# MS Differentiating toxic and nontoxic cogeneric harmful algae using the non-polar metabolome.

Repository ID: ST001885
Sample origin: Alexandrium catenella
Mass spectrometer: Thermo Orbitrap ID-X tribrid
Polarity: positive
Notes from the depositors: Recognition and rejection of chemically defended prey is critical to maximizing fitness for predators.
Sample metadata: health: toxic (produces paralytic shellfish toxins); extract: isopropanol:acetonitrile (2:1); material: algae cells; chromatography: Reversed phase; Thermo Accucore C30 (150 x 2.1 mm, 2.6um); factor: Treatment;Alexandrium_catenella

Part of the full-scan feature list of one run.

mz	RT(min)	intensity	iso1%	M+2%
223.989	0.73	2.1e6	5	32
284.047	0.73	1.2e6	6	29
265.016	0.73	1.0e6	25	-
224.990	0.73	6.4e5	-	-
261.031	0.73	6.2e5	23	-
337.969	0.73	5.4e5	-	-
243.000	0.73	4.7e5	-	-
170.066	0.73	3.7e6	7	15
242.000	0.73	1.8e6	5	26
254.987	0.73	1.2e6	28	50
274.018	0.73	1.0e6	29	63
231.971	0.73	8.5e5	25	50
244.958	0.73	6.9e5	-	-
152.036	0.73	6.2e5	-	-
227.139	0.73	6.0e5	-	-
702.939	0.73	6.0e5	-	-
724.451	0.73	5.8e5	36	-
246.955	0.73	5.6e5	-	-
171.067	0.73	5.5e5	-	-
252.144	0.73	5.2e5	-	-
193.089	0.73	4.9e5	-	-
157.058	0.73	4.6e5	-	-
694.422	0.73	4.5e5	55	-
213.960	0.73	4.3e5	-	-
547.680	0.73	4.0e5	60	-
250.950	0.73	4.0e5	-	-
672.409	0.73	4.0e5	64	-
358.183	0.73	3.9e5	-	-
628.383	0.73	3.9e5	-	-
650.396	0.73	3.9e5	-	-
180.102	0.74	2.4e6	13	-
299.160	0.74	1.9e6	16	-
347.145	0.74	1.3e6	19	-
174.149	0.74	1.2e6	9	-
245.113	0.74	9.9e5	14	-
658.411	0.74	9.7e5	61	-
202.180	0.74	9.3e5	-	-
614.385	0.74	8.3e5	69	-
263.989	0.74	8.1e5	-	-
265.986	0.74	6.5e5	-	-
592.372	0.74	6.4e5	74	-
160.037	0.74	5.6e5	-	-
190.056	0.74	5.5e5	-	-
746.464	0.74	5.2e5	63	-
166.086	0.74	4.2e5	-	-
518.330	0.74	4.2e5	49	-
606.370	0.74	3.8e5	59	-
716.435	0.74	3.7e5	75	-
213.091	0.75	2.6e6	14	15
171.044	0.75	2.4e6	14	16
184.032	0.75	2.3e6	-	-
298.012	0.75	1.2e6	-	-
569.314	0.75	1.0e6	25	-
308.041	0.75	8.4e5	-	-
181.108	0.75	8.0e5	-	-
680.425	0.75	7.9e5	81	-
613.341	0.75	7.4e5	-	-
657.367	0.75	6.6e5	29	-
872.543	0.75	6.3e5	52	-
401.262	0.75	6.0e5	30	-
300.009	0.75	6.0e5	-	-
198.005	0.75	6.0e5	-	-
166.065	0.75	5.1e5	-	-
317.043	0.75	4.3e5	-	-
228.057	0.75	3.8e5	-	-
740.464	0.76	2.8e6	33	7
349.183	0.76	2.1e6	14	-
393.210	0.76	2.0e6	12	-
305.157	0.76	1.8e6	-	-
784.490	0.76	1.6e6	39	11
437.236	0.76	1.3e6	21	-
245.067	0.76	1.3e6	-	-
481.262	0.76	1.2e6	-	-
636.398	0.76	1.2e6	56	-
525.288	0.76	1.2e6	25	-
267.014	0.76	1.1e6	25	28
285.025	0.76	1.1e6	25	30
828.516	0.76	8.8e5	41	-
702.438	0.76	5.9e5	37	-
916.569	0.76	5.6e5	-	-
335.002	0.76	5.6e5	-	-
548.346	0.76	5.1e5	37	-
511.327	0.76	5.0e5	65	-
324.973	0.76	5.0e5	-	-
467.301	0.76	5.0e5	51	-
489.314	0.76	4.5e5	50	-
526.333	0.76	4.4e5	-	-
241.078	0.76	4.4e5	-	-
724.953	0.76	4.1e5	-	-
380.994	0.76	4.0e5	-	-
268.083	0.76	3.8e5	-	-
341.037	0.77	3.1e6	26	60
371.228	0.77	2.2e6	20	-
352.066	0.77	2.2e6	-	-
239.149	0.77	1.7e6	-	-
331.008	0.77	1.5e6	31	108
228.057	0.77	1.4e6	-	-
260.113	0.77	1.2e6	-	-
415.254	0.77	9.3e5	-	-
379.249	0.77	6.8e5	-	-
